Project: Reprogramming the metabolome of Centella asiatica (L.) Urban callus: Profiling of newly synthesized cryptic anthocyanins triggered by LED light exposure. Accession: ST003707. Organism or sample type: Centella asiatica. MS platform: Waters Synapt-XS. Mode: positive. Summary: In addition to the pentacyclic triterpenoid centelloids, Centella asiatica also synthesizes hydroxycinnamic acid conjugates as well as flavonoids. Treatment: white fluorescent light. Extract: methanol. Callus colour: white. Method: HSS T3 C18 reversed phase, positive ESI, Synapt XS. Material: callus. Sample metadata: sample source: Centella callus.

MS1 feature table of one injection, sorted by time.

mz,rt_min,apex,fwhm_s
185.644,17.99,3.8e2,1
704.593,17.99,2.6e2,2
177.129,17.99,2.3e2,1
710.559,18.00,2.8e2,2
296.997,18.00,2.6e2,1
192.080,18.00,5.6e2,2
125.998,18.00,5.4e2,2
217.126,18.00,4.7e2,3
576.568,18.00,2.8e2,2
209.066,18.00,2.7e2,2
281.016,18.00,2.5e2,1
306.009,18.00,2.5e2,2
687.563,18.00,2.3e2,3
424.802,18.00,2.3e2,2
312.975,18.00,1.9e2,1
182.005,18.01,6.6e2,2
209.125,18.01,4.7e2,2
260.035,18.01,4.1e2,2
190.997,18.01,3.3e2,2
576.549,18.01,3.2e2,2
184.017,18.01,3.0e2,1
186.002,18.01,2.8e2,2
207.037,18.01,5.3e2,2
404.285,18.01,2.5e2,2
245.024,18.01,2.2e2,1
181.032,18.01,2.0e2,2
236.977,18.01,2.0e2,1
225.050,18.01,4.4e2,3
219.004,18.01,4.3e2,3
140.001,18.01,4.3e2,1
223.950,18.02,2.3e2,4
264.977,18.02,5.6e2,3
219.001,18.02,3.8e2,2
171.167,18.03,2.8e2,2
158.016,18.03,2.0e2,1
174.143,18.04,2.1e2,3
200.006,18.04,1.9e2,2
359.265,18.05,2.3e2,2
354.317,18.06,3.9e2,6
359.269,18.07,2.9e2,4
260.036,18.07,2.0e2,3
174.144,18.08,2.7e2,5
393.910,18.10,2.1e2,3
187.144,18.11,3.8e2,9
496.910,18.11,3.0e2,4
257.957,18.13,5.3e2,2
322.988,18.13,2.9e2,2
521.887,18.13,2.4e2,1
303.943,18.13,2.3e2,1
199.199,18.13,2.2e2,4
158.111,18.13,1.9e2,9
416.938,18.13,3.7e2,2
279.185,18.13,3.0e2,2
360.939,18.13,2.8e2,2
171.165,18.15,4.5e2,19
174.143,18.15,2.1e2,5
359.275,18.17,2.2e2,4
264.977,18.18,2.7e2,3
247.188,18.18,2.4e2,3
354.313,18.19,3.3e2,3
191.009,18.22,2.6e2,5
199.197,18.22,1.9e2,5
233.968,18.23,2.0e2,5
264.980,18.23,3.3e2,7
354.318,18.23,3.1e2,18
223.950,18.23,2.6e2,2
158.973,18.24,2.0e2,3
224.008,18.26,2.1e2,9
199.048,18.29,2.2e2,8
223.951,18.29,2.1e2,3
158.015,18.30,2.8e2,3
174.145,18.30,2.3e2,5
187.142,18.30,2.6e2,7
354.311,18.31,2.2e2,3
280.123,18.33,3.3e2,5
199.050,18.33,2.2e2,1
223.948,18.34,2.1e2,8
279.183,18.34,1.9e2,7
171.165,18.37,3.4e2,13
187.144,18.37,2.6e2,30
199.048,18.38,2.5e2,5
158.017,18.39,4.2e2,15
163.014,18.39,2.4e2,8
224.012,18.39,2.0e2,5
354.310,18.42,2.2e2,2
191.011,18.45,5.1e2,27
280.123,18.45,2.7e2,11
185.001,18.46,2.3e2,2
354.317,18.47,2.5e2,3
163.011,18.47,2.0e2,4
183.001,18.49,2.5e2,4
224.146,18.51,1.9e2,4
191.013,18.54,5.1e2,3
174.144,18.54,2.5e2,6
354.313,18.54,2.1e2,4
280.121,18.57,2.2e2,3
174.145,18.58,2.1e2,3
280.123,18.68,2.8e2,4
354.317,18.69,2.0e2,10
183.001,18.73,2.2e2,8
